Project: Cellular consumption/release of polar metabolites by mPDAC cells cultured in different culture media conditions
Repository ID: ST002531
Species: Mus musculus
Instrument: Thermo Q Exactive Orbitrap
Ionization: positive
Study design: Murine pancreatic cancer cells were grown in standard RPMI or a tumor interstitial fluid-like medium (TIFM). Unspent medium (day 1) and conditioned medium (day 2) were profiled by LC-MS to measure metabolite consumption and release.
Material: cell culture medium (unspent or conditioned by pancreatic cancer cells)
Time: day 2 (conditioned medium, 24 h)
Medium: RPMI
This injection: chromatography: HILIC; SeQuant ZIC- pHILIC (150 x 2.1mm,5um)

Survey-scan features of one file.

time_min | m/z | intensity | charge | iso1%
1.96 | 133.073 | 3.1e5 | - | -
1.96 | 802.664 | 3.1e5 | - | -
1.96 | 106.000 | 2.9e5 | - | -
1.96 | 146.713 | 2.9e5 | - | -
1.96 | 752.635 | 2.9e5 | - | -
1.96 | 211.764 | 2.7e5 | - | -
1.96 | 123.886 | 2.3e5 | - | -
1.98 | 159.529 | 6.0e5 | - | -
1.98 | 424.364 | 5.3e5 | - | -
1.98 | 319.285 | 5.2e5 | - | -
1.98 | 333.301 | 4.8e5 | - | -
1.98 | 341.049 | 4.3e5 | - | -
1.98 | 728.622 | 4.0e5 | - | -
1.98 | 192.272 | 3.7e5 | - | -
1.98 | 245.197 | 3.6e5 | - | -
1.98 | 175.095 | 3.4e5 | - | -
1.98 | 237.908 | 3.1e5 | - | -
1.98 | 205.905 | 3.1e5 | - | -
1.98 | 116.001 | 3.0e5 | - | -
1.98 | 173.116 | 3.0e5 | - | -
1.98 | 314.278 | 2.9e5 | - | -
1.98 | 78.099 | 2.5e5 | - | -
1.98 | 193.571 | 2.3e5 | - | -
2.00 | 417.218 | 6.5e5 | - | -
2.00 | 449.350 | 5.1e5 | - | -
2.00 | 373.312 | 5.0e5 | - | -
2.00 | 76.395 | 4.6e5 | - | -
2.00 | 119.086 | 4.3e5 | - | -
2.00 | 224.301 | 3.8e5 | - | -
2.00 | 469.806 | 3.5e5 | - | -
2.00 | 449.187 | 3.5e5 | - | -
2.00 | 188.472 | 3.4e5 | - | -
2.00 | 707.505 | 3.4e5 | - | -
2.00 | 701.560 | 3.3e5 | - | -
2.00 | 783.573 | 3.0e5 | - | -
2.00 | 455.416 | 2.8e5 | - | -
2.00 | 128.709 | 2.8e5 | - | -
2.00 | 176.483 | 2.1e5 | - | -
2.02 | 402.339 | 6.6e5 | - | -
2.02 | 356.353 | 5.6e5 | - | -
2.02 | 281.139 | 5.5e5 | - | -
2.02 | 302.356 | 5.5e5 | - | -
2.02 | 341.306 | 4.8e5 | - | -
2.02 | 907.261 | 4.5e5 | - | -
2.02 | 714.541 | 4.0e5 | - | -
2.02 | 586.861 | 3.9e5 | - | -
2.02 | 76.508 | 3.6e5 | - | -
2.02 | 534.447 | 3.3e5 | - | -
2.02 | 397.294 | 2.8e5 | - | -
2.04 | 813.683 | 6.1e5 | - | -
2.04 | 388.184 | 4.1e5 | - | -
2.04 | 354.337 | 3.1e5 | - | -
2.04 | 551.503 | 2.8e5 | - | -
2.04 | 301.951 | 2.7e5 | - | -
2.06 | 427.304 | 5.2e5 | - | -
2.06 | 135.081 | 4.4e5 | - | -
2.06 | 672.560 | 3.9e5 | - | -
2.06 | 729.589 | 3.6e5 | - | -
2.06 | 769.505 | 3.5e5 | - | -
2.06 | 232.648 | 3.1e5 | - | -
2.06 | 345.264 | 3.1e5 | - | -
2.06 | 687.517 | 2.9e5 | - | -
2.07 | 711.575 | 5.7e5 | - | -
2.07 | 275.259 | 5.7e5 | - | -
2.07 | 706.591 | 5.3e5 | - | -
2.07 | 288.254 | 4.9e5 | - | -
2.07 | 798.533 | 4.4e5 | - | -
2.07 | 171.138 | 2.5e5 | - | -
2.07 | 523.360 | 2.2e5 | - | -
2.09 | 387.194 | 6.8e5 | - | -
2.09 | 789.551 | 3.3e5 | - | -
2.09 | 267.123 | 3.3e5 | - | -
2.09 | 167.074 | 2.6e5 | - | -
2.09 | 77.302 | 1.9e5 | - | -
2.09 | 168.413 | 1.8e5 | - | -
2.11 | 316.212 | 6.4e5 | - | -
2.11 | 437.194 | 4.7e5 | - | -
2.11 | 294.228 | 4.0e5 | - | -
2.11 | 188.458 | 2.9e5 | - | -
2.11 | 458.236 | 2.6e5 | - | -
2.13 | 790.548 | 6.8e5 | - | -
2.13 | 522.357 | 6.4e5 | - | -
2.13 | 680.571 | 5.5e5 | - | -
2.13 | 638.153 | 4.3e5 | - | -
2.13 | 819.583 | 2.3e5 | - | -
2.13 | 412.311 | 2.3e5 | - | -
2.13 | 239.237 | 1.8e5 | - | -
2.13 | 772.613 | 1.8e5 | - | -
2.13 | 396.281 | 1.4e5 | - | -
2.13 | 77.339 | 1.4e5 | - | -
2.15 | 420.202 | 4.1e5 | - | -
2.15 | 158.154 | 3.1e5 | - | -
2.15 | 82.514 | 3.0e5 | - | -
2.15 | 545.425 | 2.5e5 | - | -
2.17 | 451.289 | 5.9e5 | - | -
2.17 | 548.444 | 3.8e5 | - | -
2.17 | 436.198 | 3.5e5 | - | -
2.17 | 376.176 | 2.8e5 | - | -
2.17 | 520.422 | 2.5e5 | - | -
2.17 | 407.431 | 2.4e5 | - | -
2.17 | 518.406 | 2.1e5 | - | -
2.17 | 388.343 | 2.1e5 | - | -
2.17 | 460.270 | 2.1e5 | - | -
2.17 | 115.618 | 1.7e5 | - | -
2.19 | 119.086 | 2.6e5 | - | -
2.19 | 564.360 | 1.9e5 | - | -
2.19 | 745.646 | 1.5e5 | - | -
2.21 | 229.200 | 3.2e5 | - | -
2.21 | 274.085 | 3.1e5 | - | -
2.21 | 438.436 | 3.1e5 | - | -
2.21 | 724.512 | 2.8e5 | - | -
2.21 | 517.332 | 2.8e5 | - | -
2.21 | 272.186 | 2.4e5 | - | -
2.21 | 479.321 | 2.3e5 | - | -
2.21 | 300.290 | 1.2e5 | - | -
2.21 | 830.687 | 1.2e5 | - | -
2.23 | 501.371 | 4.1e5 | - | -
2.23 | 371.327 | 4.1e5 | - | -
2.23 | 159.532 | 2.6e5 | - | -
2.23 | 217.107 | 2.4e5 | - | -
2.23 | 494.325 | 2.1e5 | - | -
2.23 | 314.278 | 2.0e5 | - | -
2.23 | 498.348 | 1.9e5 | - | -
2.23 | 399.359 | 1.9e5 | - | -
2.25 | 203.148 | 1.8e5 | - | -
2.25 | 553.878 | 1.5e5 | - | -
2.25 | 776.623 | 1.4e5 | - | -
2.25 | 382.244 | 1.4e5 | - | -
2.25 | 354.337 | 1.3e5 | - | -
2.27 | 520.334 | 4.1e5 | - | -
2.27 | 233.118 | 3.8e5 | - | -
2.27 | 408.311 | 1.6e5 | - | -
2.27 | 200.165 | 1.5e5 | - | -
2.29 | 476.308 | 6.7e5 | - | -
2.29 | 272.259 | 3.1e5 | - | -
2.29 | 290.161 | 1.1e5 | - | -
2.31 | 230.248 | 4.2e5 | - | -
2.31 | 457.241 | 2.4e5 | - | -
2.31 | 405.415 | 2.2e5 | - | -
2.31 | 472.276 | 2.1e5 | - | -
2.31 | 516.303 | 1.5e5 | - | -
2.31 | 216.196 | 1.3e5 | - | -
2.31 | 338.218 | 1.3e5 | - | -
2.31 | 257.223 | 1.1e5 | - | -
2.31 | 155.107 | 1.1e5 | - | -
2.33 | 360.061 | 3.0e5 | - | -
2.33 | 183.107 | 1.7e5 | - | -
2.33 | 183.102 | 1.5e5 | - | -
2.33 | 464.338 | 1.3e5 | - | -
2.33 | 199.170 | 9.7e4 | - | -
2.35 | 324.130 | 2.3e5 | - | -
2.35 | 638.154 | 1.5e5 | - | -
2.35 | 244.166 | 1.4e5 | - | -
2.35 | 198.186 | 1.0e5 | - | -
2.37 | 157.170 | 2.9e5 | - | -
2.37 | 353.048 | 1.6e5 | - | -
2.37 | 467.349 | 1.5e5 | - | -
2.37 | 415.283 | 1.1e5 | - | -
2.37 | 314.218 | 9.7e4 | - | -
2.37 | 88.743 | 8.1e4 | - | -
2.39 | 357.279 | 2.9e5 | 1 | 35
2.39 | 327.202 | 2.2e5 | - | -
2.39 | 428.250 | 2.1e5 | - | -
2.39 | 745.560 | 1.7e5 | - | -
2.39 | 740.606 | 1.7e5 | - | -
2.39 | 253.155 | 1.2e5 | - | -
2.39 | 270.192 | 1.1e5 | - | -
2.39 | 266.173 | 1.1e5 | - | -
2.41 | 496.364 | 2.1e5 | 1 | 40
2.41 | 773.589 | 9.2e4 | - | -
2.43 | 294.192 | 1.6e5 | - | -
2.43 | 749.594 | 1.4e5 | - | -
2.43 | 219.143 | 1.2e5 | - | -
2.43 | 259.155 | 1.2e5 | - | -
2.43 | 360.363 | 1.1e5 | - | -
2.43 | 189.149 | 8.3e4 | - | -
2.45 | 156.139 | 3.5e5 | - | -
2.45 | 400.379 | 2.5e5 | 1 | 29
2.45 | 384.224 | 2.3e5 | - | -
2.45 | 333.145 | 2.2e5 | - | -
2.45 | 190.144 | 1.8e5 | - | -
2.45 | 430.390 | 1.2e5 | - | -
2.45 | 450.323 | 9.9e4 | - | -
2.45 | 200.129 | 9.0e4 | - | -
2.45 | 746.597 | 7.8e4 | - | -
2.45 | 840.696 | 7.8e4 | - | -
2.45 | 362.255 | 7.5e4 | - | -
2.47 | 128.107 | 2.5e5 | - | -
2.47 | 309.181 | 1.4e5 | - | -
2.47 | 453.344 | 1.2e5 | - | -
2.47 | 132.102 | 1.1e5 | - | -
2.47 | 305.158 | 1.0e5 | - | -
2.47 | 232.155 | 9.7e4 | - | -
2.47 | 457.431 | 8.9e4 | - | -
2.47 | 168.102 | 6.1e4 | - | -
2.49 | 212.165 | 4.3e5 | - | -
2.49 | 230.140 | 2.3e5 | - | -
2.49 | 236.167 | 2.3e5 | - | -
2.49 | 200.146 | 2.2e5 | - | -
2.49 | 340.197 | 2.2e5 | - | -
2.49 | 320.366 | 2.0e5 | - | -
2.49 | 323.171 | 1.9e5 | - | -
2.49 | 245.187 | 1.8e5 | - | -
2.49 | 654.440 | 1.7e5 | - | -
2.49 | 215.128 | 1.2e5 | - | -
2.49 | 163.123 | 9.4e4 | - | -
2.49 | 285.291 | 8.6e4 | - | -
2.49 | 366.399 | 7.4e4 | - | -
2.49 | 248.150 | 7.4e4 | - | -
2.49 | 193.156 | 7.3e4 | - | -
2.49 | 428.374 | 6.7e4 | - | -
2.51 | 321.132 | 6.5e5 | 1 | 17
2.51 | 165.114 | 4.8e5 | - | -
2.51 | 340.260 | 2.8e5 | - | -
2.51 | 186.113 | 2.6e5 | - | -
2.51 | 302.148 | 1.9e5 | - | -
2.51 | 306.182 | 1.8e5 | - | -
2.51 | 121.097 | 1.5e5 | - | -
2.51 | 201.113 | 1.4e5 | - | -
2.51 | 218.139 | 1.4e5 | - | -
2.51 | 320.208 | 1.4e5 | - | -
2.51 | 201.160 | 1.3e5 | - | -
2.51 | 328.224 | 1.2e5 | - | -
2.51 | 261.132 | 1.1e5 | - | -
2.51 | 165.076 | 1.1e5 | - | -
2.51 | 173.129 | 1.1e5 | - | -
2.51 | 218.157 | 7.7e4 | - | -
2.51 | 280.176 | 7.5e4 | - | -
2.51 | 274.166 | 7.4e4 | - | -
2.51 | 214.181 | 7.4e4 | - | -
2.51 | 246.134 | 7.4e4 | - | -
2.51 | 210.113 | 6.1e4 | - | -
2.53 | 184.061 | 5.4e5 | - | -
2.53 | 198.149 | 5.1e5 | - | -
2.53 | 456.447 | 3.0e5 | - | -
2.53 | 205.147 | 2.5e5 | - | -
2.53 | 372.348 | 1.9e5 | 1 | 31
2.53 | 202.087 | 1.7e5 | - | -
2.53 | 185.093 | 1.4e5 | - | -
2.53 | 279.145 | 1.2e5 | - | -
2.53 | 225.124 | 1.1e5 | - | -
2.53 | 158.118 | 1.1e5 | - | -
2.53 | 423.426 | 1.0e5 | - | -
2.53 | 177.113 | 1.0e5 | - | -
2.53 | 133.086 | 9.9e4 | - | -
2.53 | 246.171 | 9.7e4 | - | -
2.53 | 274.202 | 8.1e4 | - | -
2.53 | 128.071 | 6.4e4 | - | -
2.53 | 351.380 | 6.2e4 | - | -
2.53 | 455.444 | 5.7e4 | - | -
2.55 | 280.166 | 4.2e5 | - | -
2.55 | 231.171 | 2.7e5 | - | -
2.55 | 169.134 | 2.2e5 | - | -
2.55 | 683.544 | 2.1e5 | - | -
2.55 | 204.124 | 1.9e5 | - | -
2.55 | 485.273 | 1.3e5 | - | -
2.55 | 266.197 | 1.2e5 | - | -
2.55 | 296.136 | 1.2e5 | - | -
2.55 | 342.203 | 1.2e5 | - | -
2.55 | 712.578 | 1.2e5 | - | -
2.55 | 222.113 | 1.0e5 | - | -
2.55 | 388.343 | 1.0e5 | - | -
2.55 | 100.076 | 9.2e4 | - | -
2.55 | 231.124 | 6.0e4 | - | -
2.55 | 456.245 | 5.2e4 | - | -
2.57 | 214.091 | 4.8e5 | - | -
2.57 | 149.119 | 1.8e5 | - | -
2.57 | 374.172 | 1.0e5 | - | -
2.57 | 201.088 | 6.5e4 | - | -
2.57 | 217.106 | 4.9e4 | - | -
2.59 | 147.064 | 8.7e4 | - | -
2.59 | 166.050 | 7.4e4 | - | -
2.61 | 172.117 | 4.4e5 | - | -
2.63 | 114.092 | 4.3e5 | - | -
2.63 | 190.128 | 3.3e5 | - | -
2.63 | 267.146 | 2.6e5 | - | -
2.63 | 158.082 | 1.4e5 | - | -
2.63 | 137.091 | 1.1e5 | - | -
2.63 | 326.379 | 6.1e4 | - | -
2.63 | 638.163 | 5.4e4 | - | -
2.63 | 183.113 | 5.2e4 | - | -
2.65 | 125.071 | 3.5e5 | - | -
2.65 | 188.121 | 2.8e5 | - | -
2.65 | 127.087 | 1.8e5 | - | -
2.65 | 130.087 | 1.8e5 | - | -
2.65 | 187.145 | 1.2e5 | - | -
2.65 | 224.127 | 8.1e4 | - | -
2.65 | 214.159 | 4.9e4 | - | -
2.65 | 187.108 | 4.9e4 | - | -
2.65 | 155.118 | 4.8e4 | - | -
2.65 | 75.100 | 4.7e4 | - | -
2.65 | 193.095 | 4.6e4 | - | -
2.65 | 164.092 | 4.5e4 | - | -
2.67 | 202.144 | 4.2e5 | - | -
2.67 | 234.078 | 3.6e5 | - | -
2.67 | 227.176 | 2.9e5 | - | -
2.67 | 335.358 | 1.9e5 | - | -
2.67 | 189.124 | 9.6e4 | - | -
2.67 | 144.048 | 8.4e4 | - | -
2.67 | 247.167 | 7.6e4 | - | -
2.67 | 89.071 | 7.2e4 | - | -
2.67 | 158.097 | 6.2e4 | - | -
2.67 | 160.076 | 5.9e4 | - | -
2.67 | 139.018 | 5.7e4 | - | -
2.67 | 280.155 | 5.6e4 | - | -
2.67 | 215.140 | 5.2e4 | - | -
2.67 | 276.181 | 4.3e4 | - | -
2.69 | 152.111 | 4.8e5 | - | -
2.69 | 184.134 | 2.9e5 | - | -
2.69 | 140.119 | 5.3e4 | - | -
2.69 | 130.061 | 5.2e4 | - | -
2.71 | 172.097 | 1.9e5 | - | -
2.71 | 145.098 | 1.1e5 | - | -
2.71 | 177.070 | 6.9e4 | - | -
2.73 | 131.163 | 8.4e4 | - | -
2.73 | 184.097 | 6.0e4 | - | -
2.73 | 104.067 | 5.3e4 | - | -
2.73 | 314.181 | 4.8e4 | - | -
2.73 | 106.077 | 4.8e4 | - | -
2.73 | 134.072 | 4.6e4 | - | -
2.75 | 113.071 | 2.8e5 | - | -
2.75 | 208.064 | 7.9e4 | - | -
2.75 | 133.076 | 7.7e4 | - | -
2.75 | 179.127 | 5.1e4 | - | -
2.77 | 131.118 | 7.5e4 | - | -
2.77 | 159.539 | 6.3e4 | - | -
2.79 | 191.111 | 2.2e5 | - | -
2.79 | 185.129 | 1.6e5 | - | -
2.79 | 212.106 | 6.3e4 | - | -
2.79 | 104.074 | 5.9e4 | - | -
2.79 | 206.139 | 5.8e4 | - | -
2.79 | 144.102 | 4.8e4 | - | -
2.79 | 162.113 | 4.8e4 | - | -
2.81 | 332.332 | 4.8e5 | - | -
2.81 | 138.092 | 7.0e4 | - | -
2.83 | 151.097 | 6.7e5 | - | -
2.83 | 168.124 | 6.2e5 | - | -
2.83 | 180.125 | 1.2e5 | - | -
2.83 | 148.118 | 8.9e4 | - | -
2.83 | 221.101 | 5.1e4 | - | -
2.83 | 152.071 | 4.5e4 | - | -
2.85 | 143.082 | 4.2e5 | - | -
2.85 | 214.253 | 1.1e5 | - | -
2.85 | 309.116 | 5.3e4 | - | -
2.85 | 217.155 | 4.7e4 | - | -
2.87 | 310.132 | 1.5e5 | 1 | 27
2.87 | 294.207 | 1.0e5 | - | -
2.87 | 355.064 | 9.1e4 | - | -
2.87 | 168.066 | 4.4e4 | - | -
2.87 | 208.134 | 4.3e4 | - | -
2.89 | 311.130 | 2.8e5 | - | -
2.89 | 150.055 | 2.7e5 | 1 | 10
2.91 | 308.131 | 5.4e5 | - | -
2.91 | 141.079 | 3.8e5 | - | -
2.93 | 182.082 | 2.2e5 | - | -
2.93 | 413.108 | 1.1e5 | - | -
2.93 | 147.081 | 7.0e4 | - | -
2.95 | 146.111 | 6.2e4 | - | -
2.97 | 208.155 | 1.4e5 | - | -
2.97 | 143.155 | 1.1e5 | - | -
2.97 | 108.068 | 5.8e4 | - | -
2.97 | 163.076 | 4.9e4 | - | -
2.97 | 250.178 | 4.3e4 | - | -
2.99 | 212.087 | 4.5e4 | - | -
3.01 | 400.888 | 9.6e4 | - | -
3.05 | 164.067 | 4.8e4 | - | -
3.05 | 104.074 | 4.8e4 | - | -
3.13 | 438.437 | 1.4e5 | - | -
3.13 | 742.638 | 4.4e4 | - | -
3.17 | 135.115 | 4.5e4 | - | -
3.21 | 521.514 | 7.2e4 | - | -
3.21 | 129.080 | 4.4e4 | - | -
3.23 | 420.426 | 5.4e4 | - | -
3.31 | 630.619 | 6.7e4 | 1 | 65
3.33 | 164.113 | 4.4e4 | - | -
3.35 | 312.363 | 9.0e4 | - | -
3.39 | 700.628 | 2.0e5 | 1 | 52
3.39 | 208.109 | 5.1e4 | - | -
3.39 | 147.077 | 5.1e4 | - | -
3.42 | 285.335 | 1.3e5 | - | -
3.42 | 212.165 | 1.3e5 | - | -
3.42 | 246.207 | 5.3e4 | - | -
3.42 | 141.103 | 4.9e4 | - | -
3.44 | 91.113 | 2.3e5 | - | -
3.44 | 109.124 | 2.1e5 | - | -
3.44 | 230.176 | 1.6e5 | - | -
3.44 | 304.372 | 1.3e5 | - | -
3.44 | 168.069 | 8.0e4 | - | -
3.44 | 201.112 | 5.9e4 | - | -
3.44 | 496.422 | 4.9e4 | - | -
3.44 | 203.114 | 4.7e4 | - | -
3.44 | 326.197 | 4.6e4 | - | -
3.46 | 302.197 | 1.5e5 | - | -
3.46 | 92.062 | 1.5e5 | - | -
3.46 | 332.186 | 1.4e5 | - | -
3.46 | 167.101 | 5.8e4 | - | -
3.48 | 304.301 | 5.8e5 | 1 | 28
3.48 | 151.097 | 5.5e5 | - | -
3.48 | 168.123 | 5.2e5 | - | -
3.48 | 180.125 | 2.8e5 | - | -
